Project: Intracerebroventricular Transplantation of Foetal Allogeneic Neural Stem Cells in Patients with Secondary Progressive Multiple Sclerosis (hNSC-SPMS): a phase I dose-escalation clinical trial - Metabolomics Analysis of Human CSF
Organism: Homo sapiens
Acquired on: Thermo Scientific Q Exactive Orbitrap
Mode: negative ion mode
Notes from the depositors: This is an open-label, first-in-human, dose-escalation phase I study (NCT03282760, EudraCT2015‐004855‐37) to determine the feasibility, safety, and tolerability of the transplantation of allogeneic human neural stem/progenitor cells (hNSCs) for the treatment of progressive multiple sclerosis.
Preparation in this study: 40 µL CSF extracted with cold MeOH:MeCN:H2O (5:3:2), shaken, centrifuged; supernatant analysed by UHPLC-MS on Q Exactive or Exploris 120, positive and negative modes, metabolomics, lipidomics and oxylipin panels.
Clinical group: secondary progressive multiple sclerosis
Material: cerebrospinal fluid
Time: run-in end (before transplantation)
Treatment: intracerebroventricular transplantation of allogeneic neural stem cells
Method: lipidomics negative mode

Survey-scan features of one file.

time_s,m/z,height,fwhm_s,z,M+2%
199,394.9817,1.4e4,24,-,-
199,229.9295,1.3e4,20,-,-
199,251.1401,1.3e4,7,-,-
199,425.0406,1.2e4,5,-,-
199,267.1354,1.1e4,9,-,-
199,283.0289,7.5e4,28,-,-
199,299.0065,4.6e4,25,-,-
199,376.9878,2.3e4,25,-,-
199,615.1613,2.3e4,3,-,-
199,127.0865,1.3e4,66,-,-
200,675.1266,3.2e4,4,1,-
200,269.0133,3.0e4,24,-,-
200,451.0407,1.8e4,6,-,-
200,243.9531,1.7e4,23,-,-
200,152.0819,1.5e4,8,-,-
200,135.0552,1.3e4,6,-,-
200,653.1442,4.5e4,5,1,-
200,563.1301,4.3e4,5,1,-
200,761.5838,3.5e4,6,1,-
200,768.2072,1.8e4,4,1,-
200,400.9989,1.1e4,6,-,-
200,188.0098,2.2e4,23,-,-
200,361.0123,1.9e4,22,-,-
200,226.1082,1.5e4,14,-,-
200,202.0981,1.4e4,26,-,-
200,285.0266,1.4e4,16,-,-
200,199.1084,1.3e4,56,-,-
200,203.9904,1.3e4,18,-,-
200,1026.1642,1.3e4,9,-,-
200,223.1198,1.2e4,3,-,-
201,343.0374,9.9e4,28,1,30
201,353.3430,4.1e4,5,-,-
201,222.9768,3.4e4,27,-,-
201,189.0068,3.1e4,27,-,-
201,236.1402,2.7e4,48,-,-
201,172.9934,2.5e4,24,-,-
201,270.1464,1.9e4,14,-,-
201,242.1398,1.7e4,26,-,-
201,267.1717,1.6e4,41,-,-
201,647.1312,1.6e4,31,-,-
201,281.1511,1.4e4,6,-,-
201,175.0869,1.3e4,34,-,-
201,728.1091,1.1e4,5,-,-
201,438.8207,1.0e4,19,-,-
201,563.4691,2.1e4,4,-,-
201,790.5625,1.8e4,3,-,-
201,787.5982,1.7e4,2,-,-
201,467.4108,1.4e4,3,-,-
201,381.0099,1.4e4,6,-,-
202,329.0219,3.7e4,25,1,-
202,200.1287,1.4e4,66,-,-
202,247.0138,1.1e4,3,-,-
202,245.1509,1.1e4,19,-,-
202,833.1907,1.1e5,5,1,62
202,869.1667,7.8e4,5,1,101
202,896.1916,6.8e4,4,1,83
202,815.1805,6.0e4,5,1,50
202,238.9898,3.8e4,26,-,-
202,840.5766,3.1e4,4,1,-
202,284.9908,2.4e4,18,-,-
202,198.1243,1.5e4,28,-,-
202,213.1241,1.4e4,56,-,-
202,196.0974,1.4e4,56,-,-
202,354.3462,1.4e4,2,-,-
203,533.3524,4.0e4,20,-,-
203,222.6788,2.9e4,3,-,-
203,816.5768,2.5e4,4,-,-
203,318.9943,1.9e4,26,-,-
203,524.1125,1.8e4,26,-,-
203,1042.2447,1.7e4,2,-,-
203,205.0977,1.4e4,26,-,-
203,164.0708,1.2e4,31,-,-
203,315.0064,1.1e4,7,-,-
203,343.1919,9.4e3,3,-,-
203,254.9485,1.6e4,24,-,-
203,231.1432,1.3e4,28,-,-
203,240.1606,1.2e4,10,-,-
203,140.0818,1.0e4,10,-,-
203,243.1351,9.9e3,3,-,-
204,222.6837,2.5e4,8,-,-
204,501.4165,1.5e4,2,-,-
204,162.0664,1.0e4,10,-,-
204,231.0904,9.0e3,3,-,-
204,965.1965,1.7e4,9,-,-
204,182.0928,1.2e4,35,-,-
204,331.0195,1.2e4,13,-,-
205,125.0708,1.4e4,40,-,-
205,449.0984,1.2e4,12,-,-
205,270.2158,1.1e4,23,-,-
205,364.9885,1.0e4,7,-,-
205,275.0454,9.7e3,4,-,-
205,367.3585,7.6e4,5,1,-
205,191.9833,3.0e4,41,-,-
205,360.0174,2.4e4,29,-,-
205,189.9837,1.9e4,29,-,-
205,272.1507,1.3e4,16,-,-
206,344.9993,4.9e4,24,-,-
206,224.1287,2.2e4,44,-,-
206,337.2365,2.2e4,39,-,-
206,789.6144,1.6e4,2,-,-
206,655.1601,1.2e4,6,-,-
206,1025.1629,1.2e4,12,-,-
206,286.2029,1.1e4,11,-,-
206,647.1089,9.9e3,9,-,-
206,448.0832,9.9e3,11,-,-
206,211.9189,9.1e3,6,-,-
206,188.9712,2.1e4,24,-,-
206,792.5778,1.5e4,3,-,-
206,259.1219,1.4e4,21,-,-
206,1027.1619,1.1e4,8,-,-
206,237.9922,2.9e4,29,-,-
206,379.0039,2.0e4,30,-,-
206,804.5772,1.9e4,4,1,-
206,794.5484,1.8e4,3,-,-
206,534.3548,1.6e4,23,-,-
206,597.1003,1.1e4,3,-,-
206,220.9602,9.6e3,4,-,-
207,535.4078,2.3e4,14,-,-
207,821.5679,1.9e4,2,-,-
207,199.0457,1.3e4,22,-,-
208,868.6082,1.8e4,3,-,-
208,844.6081,1.3e4,4,-,-
208,159.0140,2.8e4,25,-,-
208,241.1193,1.3e4,58,-,-
208,966.1971,1.2e4,8,-,-
208,192.8559,1.1e4,16,-,-
208,381.3741,2.7e4,6,-,-
208,218.0427,1.3e4,38,-,-
208,463.2343,1.1e4,6,-,-
208,147.0553,1.1e4,9,-,-
208,270.2524,9.6e3,10,-,-
208,238.1449,8.9e3,3,-,-
209,194.9812,2.7e4,27,-,-
209,392.9657,1.4e4,23,-,-
209,146.0812,1.1e4,40,-,-
209,534.4093,1.0e5,20,-,-
209,519.3911,5.1e4,15,1,-
209,330.9837,1.7e4,23,-,-
209,231.0905,1.1e4,4,-,-
209,212.9475,1.1e4,17,-,-
209,190.9854,1.1e4,24,-,-
209,533.1555,9.8e3,4,-,-
209,242.0607,9.0e3,3,-,-
209,281.1875,8.4e3,3,-,-
210,432.1244,1.3e4,22,-,-
210,327.1930,9.9e3,7,-,-
210,226.1196,9.1e3,3,-,-
210,202.1444,9.3e3,11,-,-
211,205.1593,9.7e3,32,-,-
211,674.1293,8.4e3,3,-,-
211,280.1670,8.3e3,4,-,-
211,593.3734,3.9e4,18,1,-
211,395.3896,1.9e4,6,-,-
211,135.0552,1.1e4,23,-,-
211,215.0927,9.7e3,5,-,-
211,315.0065,8.2e3,5,-,-
212,195.0771,1.1e4,5,-,-
212,156.9801,1.0e4,30,-,-
212,132.0556,8.0e3,6,-,-
212,194.1181,9.5e3,9,-,-
213,535.4064,1.5e4,11,-,-
213,142.0863,1.1e4,8,-,-
213,321.0507,1.0e4,4,-,-
213,360.9770,1.7e4,25,-,-
213,548.4251,1.3e4,26,-,-
213,196.1086,1.1e4,11,-,-
213,143.0815,1.0e4,36,-,-
213,320.9548,1.0e4,11,-,-
213,220.0138,1.0e4,7,-,-
214,408.2682,8.8e3,6,-,-
214,171.1131,3.3e4,73,-,-
214,160.0970,1.1e4,12,-,-
214,425.2766,1.1e4,4,-,-
214,285.2710,1.0e4,9,-,-
214,255.1719,9.6e3,3,-,-
214,156.1020,1.5e4,75,-,-
214,218.9989,1.4e4,23,-,-
214,187.1082,1.2e4,57,-,-
214,326.1880,1.2e4,7,-,-
214,173.0813,1.0e4,11,-,-
214,339.3271,9.4e3,7,-,-
214,131.0702,9.2e3,14,-,-
215,361.9899,1.3e4,21,-,-
215,147.0554,9.3e3,3,-,-
215,189.1028,8.3e3,4,-,-
215,168.0770,8.1e3,11,-,-
215,281.1874,9.0e3,3,-,-
216,721.1474,1.1e4,2,-,-
216,395.0692,9.9e3,6,-,-
216,547.4225,3.3e4,22,-,-
216,627.5214,1.3e4,2,-,-
216,275.0454,1.2e4,19,-,-
216,247.0137,1.1e4,22,-,-
216,321.0506,8.3e3,8,-,-
216,204.1236,8.0e3,5,-,-
217,222.6832,1.6e4,14,-,-
217,226.1196,1.0e4,5,-,-
217,200.1733,8.9e3,2,-,-
218,223.3757,2.6e4,8,-,-
218,261.0295,7.8e3,5,-,-
219,617.4829,5.3e4,13,1,19
219,223.1199,9.7e3,6,-,-
219,222.6788,1.7e4,6,-,-
219,142.0499,8.4e3,6,-,-
219,198.0766,1.7e4,84,-,-
219,330.2916,1.1e4,4,-,-
220,655.5529,2.9e4,4,-,-
220,159.1017,1.2e4,32,-,-
220,479.2562,9.2e3,3,-,-
220,220.0138,8.7e3,14,-,-
220,391.3159,8.7e3,3,-,-
220,202.1443,7.8e3,3,-,-
220,177.9812,7.7e3,5,-,-
221,605.4467,1.6e4,16,-,-
221,221.0488,1.1e4,7,-,-
221,235.1451,9.5e3,5,-,-
222,783.5485,1.1e4,9,-,-
222,218.8763,8.4e3,8,-,-
222,691.5196,7.4e3,5,-,-
222,223.1085,1.0e4,19,-,-
222,779.5721,1.0e4,8,-,-
222,282.2523,8.7e3,3,-,-
222,307.1947,8.5e3,2,-,-
222,520.3927,8.1e3,6,-,-
222,701.5417,5.7e4,16,-,-
222,231.1347,2.6e4,96,-,-
222,126.0548,1.3e4,58,-,-
222,272.1507,1.0e4,6,-,-
222,240.1608,9.6e3,2,-,-
222,200.1733,8.3e3,6,-,-
223,782.5472,1.5e4,11,-,-
223,229.1442,1.2e4,52,-,-
223,195.0771,1.1e4,7,-,-
223,747.1368,9.7e3,6,-,-
223,233.1546,9.3e3,16,-,-
223,339.3271,9.3e3,5,-,-
223,212.9476,7.9e3,3,-,-
223,683.5841,2.4e4,6,1,-
223,779.5179,1.2e4,8,-,-
223,757.5253,9.3e3,4,-,-
223,192.1024,7.6e3,2,-,-
224,222.6788,1.4e4,10,-,-
224,719.1496,8.9e3,3,-,-
224,255.1717,8.2e3,8,-,-
224,702.5449,3.4e4,13,1,-
224,266.1515,1.4e4,86,-,-
224,226.1082,9.9e3,24,-,-
224,169.0862,9.9e3,9,-,-
224,187.1333,9.9e3,8,-,-
224,414.1587,9.7e3,5,-,-
224,218.9989,9.6e3,5,-,-
224,454.1725,9.2e3,2,-,-
224,173.0812,9.1e3,16,-,-
224,678.5534,6.4e4,16,-,-
224,705.5720,3.2e4,16,1,-
224,755.5281,1.6e4,12,-,-
224,182.1180,8.4e3,6,-,-
224,139.0501,8.3e3,6,-,-
225,673.5638,1.4e4,12,-,-
225,259.1219,1.0e4,5,-,-
225,243.0534,8.3e3,5,-,-
225,140.0818,7.6e3,4,-,-
225,198.1243,7.3e3,2,-,-
225,279.1637,8.0e3,14,-,-
225,340.2035,7.8e3,11,-,-
226,687.5794,7.5e4,19,-,-
226,704.5690,6.4e4,18,-,-
226,679.5480,5.3e4,15,1,-
226,737.5174,1.2e4,11,-,-
226,534.3546,8.9e3,2,-,-
226,134.0460,7.8e3,4,-,-
226,205.0978,9.3e3,24,-,-
226,764.5350,8.9e3,7,-,-
226,188.0823,8.7e3,3,-,-
226,164.9628,7.1e3,6,-,-
227,688.5809,5.0e4,16,-,-
227,145.0859,8.4e3,9,-,-
227,551.0329,9.9e3,6,-,-
227,644.5762,9.2e3,4,-,-
227,279.1719,9.1e3,7,-,-
227,280.1669,7.9e3,5,-,-
228,846.6395,1.1e4,5,-,-
228,674.5679,9.2e3,6,-,-
228,478.2169,8.8e3,19,-,-
228,761.5614,7.5e4,16,1,33
228,689.5805,2.0e4,15,-,-
228,237.0287,9.6e3,6,-,-
229,691.5659,1.0e4,9,-,-
229,219.1136,9.8e3,10,-,-
229,497.1675,8.7e3,5,-,-
229,715.6108,1.1e5,17,1,-
229,285.2710,9.9e3,20,-,-
229,596.1015,9.5e3,6,-,-
229,286.0004,8.7e3,7,-,-
229,184.1336,7.9e3,5,-,-
229,175.1332,7.5e3,5,-,-
229,202.1444,7.2e3,6,-,-
230,845.6374,1.5e4,14,-,-
230,218.8762,6.7e3,3,-,-
230,535.4108,1.2e4,7,-,-
230,270.2523,9.2e3,7,-,-
230,251.1402,8.8e3,4,-,-
231,261.0294,8.1e3,6,-,-
231,194.1180,7.5e3,6,-,-
231,172.9934,8.0e3,3,-,-
231,139.0502,7.4e3,2,-,-
231,243.1794,7.2e3,3,-,-
231,238.1448,6.5e3,4,-,-
232,717.6147,2.0e4,16,-,-
232,297.2803,7.1e3,3,-,-
232,773.6347,2.4e4,20,-,-
232,849.6694,1.1e4,9,-,-
232,307.1947,1.1e4,10,-,-
232,339.3271,8.2e3,4,-,-
232,179.0559,8.1e3,4,-,-
232,270.2159,7.5e3,10,-,-
233,719.1500,9.7e3,3,-,-
233,361.9896,9.1e3,6,-,-
233,787.6739,3.4e4,17,1,-
233,265.9473,8.0e3,13,-,-
234,848.6669,1.7e4,21,-,-
234,905.6590,1.5e4,18,-,-
234,371.1570,8.4e3,8,-,-
234,301.0241,7.4e3,6,-,-
234,302.1976,1.0e4,12,-,-
234,160.0970,8.8e3,10,-,-
234,197.9297,8.8e3,10,-,-
235,821.6481,2.2e4,13,1,47
235,774.6374,1.5e4,20,-,-
235,567.0065,9.7e3,10,-,-
235,245.1508,9.6e3,10,-,-
235,188.0824,8.8e3,10,-,-
235,391.1919,8.4e3,13,-,-
235,243.1795,7.8e3,4,-,-
235,747.1366,7.5e3,4,-,-
236,222.6791,1.2e4,4,-,-
236,164.0708,1.0e4,27,-,-
236,220.0137,8.1e3,5,-,-
236,204.1236,7.5e3,11,-,-
236,403.0004,1.4e4,26,-,-
236,906.6612,1.1e4,9,-,-
236,171.0656,1.0e4,11,-,-
236,485.0037,9.8e3,10,-,-
236,175.1332,9.4e3,12,-,-
236,1097.9569,9.3e3,6,-,-
237,156.0657,1.3e4,80,-,-
237,373.0633,1.0e4,16,-,-
237,208.0975,6.9e3,5,-,-
238,554.3467,9.4e3,7,-,-
238,503.2024,7.8e3,3,-,-
238,327.1928,1.0e4,8,-,-
238,195.0770,9.0e3,10,-,-
238,294.1827,8.9e3,3,-,-
238,413.2224,7.1e3,6,-,-
238,238.1448,6.8e3,3,-,-
239,173.0924,2.3e4,87,-,-
239,259.1218,1.2e4,7,-,-
239,231.0904,1.2e4,42,-,-
239,551.0331,1.1e4,11,-,-
239,253.1558,1.0e4,22,-,-
239,719.1497,9.9e3,5,-,-
239,524.1119,9.5e3,3,-,-
239,243.1351,9.5e3,10,-,-
239,360.9770,8.1e3,3,-,-
240,135.0552,1.0e4,19,-,-
240,235.1451,1.0e4,17,-,-
240,261.0295,9.8e3,17,-,-
240,247.0137,9.2e3,15,-,-
240,438.1772,8.9e3,7,-,-
240,167.1181,7.3e3,5,-,-
240,170.9104,6.5e3,3,-,-
240,147.0553,7.9e3,4,-,-
240,859.7078,2.1e4,18,1,-
240,142.0863,9.9e3,18,-,-
241,414.1588,1.1e4,23,-,-
241,237.0287,7.0e3,8,-,-
241,189.1126,8.0e3,3,-,-
241,239.1588,7.9e3,7,-,-
241,198.1243,7.9e3,6,-,-
242,171.0656,9.1e3,2,-,-
242,223.1085,8.9e3,19,-,-
242,301.0240,9.7e3,5,-,-
242,199.0972,8.2e3,5,-,-
242,448.0650,7.0e3,3,-,-
242,286.0003,8.9e3,9,-,-
242,145.0859,8.7e3,9,-,-
243,535.4059,1.3e4,30,-,-
243,265.9473,9.3e3,6,-,-
243,190.9854,8.8e3,14,-,-
243,282.2522,8.7e3,11,-,-
243,161.0447,8.6e3,13,-,-
243,171.1212,6.5e3,4,-,-
243,189.9790,3.7e4,86,-,-
243,199.0457,1.1e4,18,-,-
243,989.8354,1.0e4,4,-,-
243,270.1463,1.0e4,26,-,-
243,223.1200,8.8e3,4,-,-
243,472.3026,7.2e3,3,-,-
244,175.0968,9.0e3,16,-,-
244,142.0499,8.9e3,13,-,-
